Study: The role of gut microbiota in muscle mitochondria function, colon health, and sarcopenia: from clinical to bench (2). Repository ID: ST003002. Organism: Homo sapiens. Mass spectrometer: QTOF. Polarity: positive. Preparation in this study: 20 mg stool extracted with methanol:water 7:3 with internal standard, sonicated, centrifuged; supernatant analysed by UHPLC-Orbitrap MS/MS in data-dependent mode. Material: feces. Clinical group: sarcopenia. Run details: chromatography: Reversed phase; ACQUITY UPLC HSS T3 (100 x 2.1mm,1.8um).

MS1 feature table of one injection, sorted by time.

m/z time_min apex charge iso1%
159.992 2.57 5.3e2 - -
70.065 2.57 4.6e2 - -
199.095 2.57 4.3e2 - -
69.994 2.57 4.2e2 - -
120.080 2.57 3.7e2 - -
181.085 2.57 3.5e2 - -
311.196 2.57 4.2e2 - -
156.978 2.57 3.3e2 - -
298.110 2.58 6.5e2 - -
195.102 2.58 5.4e2 - -
291.135 2.58 4.4e2 - -
235.144 2.58 4.2e2 - -
251.020 2.59 6.0e2 - -
316.223 2.59 5.5e2 - -
354.202 2.59 5.2e2 - -
284.161 2.59 5.1e2 - -
280.128 2.59 4.1e2 - -
109.065 2.59 3.1e2 - -
327.006 2.59 2.7e2 - -
91.055 2.59 2.6e2 - -
253.154 2.60 8.8e2 - -
253.104 2.60 4.9e2 - -
136.075 2.60 4.7e2 - -
241.106 2.60 2.6e2 - -
140.107 2.61 1.5e3 - -
314.180 2.61 1.4e3 - -
180.100 2.61 1.3e3 - -
238.106 2.61 1.0e3 - -
266.139 2.61 9.1e2 - -
156.102 2.61 8.0e2 - -
72.081 2.61 3.8e2 - -
174.112 2.62 6.0e2 - -
255.121 2.62 3.4e2 - -
267.169 2.62 2.7e2 - -
363.155 2.63 5.3e2 - -
86.061 2.63 3.8e2 - -
198.113 2.64 1.2e3 - -
233.128 2.64 6.9e2 - -
247.144 2.64 6.6e2 - -
268.118 2.64 3.8e2 - -
141.006 2.64 2.8e2 - -
126.998 2.64 2.7e2 - -
313.139 2.65 9.6e2 - -
281.186 2.65 8.2e2 - -
335.120 2.65 4.0e2 - -
374.161 2.66 1.2e3 1 24
89.060 2.67 6.4e2 - -
239.148 2.67 3.6e2 - -
368.207 2.67 2.9e2 - -
319.151 2.67 1.1e3 - -
162.054 2.67 1.0e3 - -
166.086 2.67 7.9e2 - -
138.092 2.67 6.7e2 - -
379.193 2.67 5.2e2 - -
252.159 2.67 4.6e2 - -
206.079 2.67 4.4e2 - -
272.127 2.67 4.3e2 - -
214.086 2.68 8.6e2 - -
184.096 2.68 4.8e2 - -
396.212 2.68 4.5e2 - -
199.095 2.68 3.7e2 - -
279.170 2.68 3.4e2 - -
421.167 2.68 3.3e2 - -
210.113 2.69 1.5e3 - -
130.065 2.69 9.5e2 - -
191.117 2.69 7.9e2 - -
363.191 2.69 7.3e2 - -
151.075 2.69 6.9e2 - -
214.108 2.69 6.4e2 - -
343.185 2.69 5.0e2 - -
242.139 2.69 4.2e2 - -
174.091 2.69 3.3e2 - -
93.070 2.70 2.8e2 - -
56.966 2.70 2.6e2 - -
251.089 2.71 6.0e2 - -
79.055 2.71 3.6e2 - -
294.170 2.71 3.6e2 - -
360.213 2.71 3.2e2 - -
118.086 2.71 3.0e2 - -
145.134 2.71 1.1e3 - -
307.130 2.71 6.4e2 - -
209.078 2.71 5.9e2 - -
283.168 2.71 5.3e2 - -
126.021 2.71 4.4e2 - -
267.122 2.71 3.7e2 - -
328.193 2.71 3.4e2 - -
197.127 2.72 1.4e3 - -
237.160 2.72 1.1e3 - -
359.228 2.72 7.3e2 - -
313.186 2.72 7.3e2 - -
136.922 2.72 4.0e2 - -
290.140 2.72 3.6e2 - -
128.107 2.72 3.0e2 - -
314.175 2.73 1.0e3 - -
169.082 2.73 8.5e2 - -
311.106 2.73 8.4e2 - -
183.112 2.73 6.6e2 - -
295.201 2.73 4.6e2 - -
288.182 2.74 1.1e3 - -
371.264 2.74 1.1e3 - -
260.103 2.74 7.8e2 - -
393.246 2.74 6.4e2 - -
179.070 2.74 3.8e2 - -
407.238 2.74 3.5e2 - -
112.953 2.74 3.0e2 - -
293.149 2.75 1.2e3 - -
300.095 2.75 5.7e2 - -
236.164 2.75 5.6e2 - -
134.024 2.75 4.3e2 - -
155.107 2.75 4.0e2 - -
278.112 2.75 3.0e2 - -
152.034 2.76 1.6e3 - -
153.091 2.76 8.8e2 - -
141.091 2.76 5.0e2 - -
237.111 2.76 4.4e2 - -
81.034 2.76 4.3e2 - -
120.081 2.76 4.0e2 - -
181.085 2.76 3.4e2 - -
211.096 2.76 7.3e2 - -
365.170 2.76 6.3e2 - -
355.190 2.76 5.6e2 - -
267.168 2.76 5.5e2 - -
184.096 2.76 5.4e2 - -
180.101 2.76 5.0e2 - -
216.123 2.76 4.7e2 - -
72.081 2.76 3.7e2 - -
251.135 2.76 3.5e2 - -
220.108 2.76 3.2e2 - -
289.938 2.76 3.1e2 - -
123.081 2.76 3.0e2 - -
339.191 2.77 7.5e2 - -
195.101 2.77 7.3e2 - -
164.071 2.77 5.8e2 - -
281.148 2.77 5.0e2 - -
259.165 2.77 4.7e2 - -
328.222 2.77 3.6e2 - -
253.104 2.78 6.2e2 - -
235.095 2.78 3.3e2 - -
268.155 2.78 3.2e2 - -
259.144 2.78 3.0e2 - -
91.055 2.78 3.0e2 - -
207.112 2.79 8.1e2 - -
139.075 2.79 3.7e2 - -
165.090 2.79 3.4e2 - -
99.044 2.80 6.5e2 - -
193.084 2.80 5.8e2 - -
144.080 2.80 4.9e2 - -
255.123 2.80 4.1e2 - -
74.932 2.80 3.0e2 - -
128.951 2.80 2.5e2 - -
298.096 2.81 1.5e3 - -
324.191 2.81 9.6e2 - -
201.069 2.81 7.3e2 - -
332.217 2.81 4.3e2 - -
136.062 2.81 4.2e2 - -
290.139 2.81 4.1e2 - -
241.106 2.81 3.7e2 - -
252.122 2.81 3.3e2 - -
338.967 2.81 2.8e2 - -
345.212 2.81 6.1e2 - -
162.055 2.81 5.5e2 - -
597.271 2.81 5.4e2 - -
318.202 2.81 4.9e2 - -
343.150 2.81 4.6e2 - -
367.189 2.81 2.6e2 - -
208.060 2.82 1.5e3 - -
263.100 2.82 1.1e3 - -
229.097 2.82 8.3e2 - -
356.149 2.82 3.0e2 - -
172.097 2.82 2.8e2 - -
182.081 2.83 8.4e2 - -
228.123 2.83 6.9e2 - -
126.091 2.83 3.2e2 - -
218.175 2.84 8.5e2 - -
226.108 2.84 4.3e2 - -
201.103 2.84 4.0e2 - -
227.082 2.84 3.6e2 - -
307.163 2.84 3.2e2 - -
130.159 2.85 1.2e3 - -
363.161 2.85 1.2e3 - -
216.123 2.85 9.5e2 - -
302.207 2.85 5.3e2 - -
247.108 2.85 5.3e2 - -
241.154 2.85 4.9e2 - -
238.105 2.85 4.5e2 - -
295.116 2.85 4.5e2 - -
171.101 2.85 4.1e2 - -
239.106 2.86 1.2e3 - -
107.049 2.86 9.0e2 - -
360.212 2.86 5.0e2 - -
337.176 2.86 3.1e2 - -
306.155 2.86 1.1e3 - -
288.191 2.86 5.1e2 - -
199.088 2.86 5.0e2 - -
145.064 2.86 3.9e2 - -
334.176 2.87 1.2e3 - -
165.054 2.87 4.2e2 - -
243.146 2.87 4.1e2 - -
247.144 2.87 3.8e2 - -
126.998 2.87 3.1e2 - -
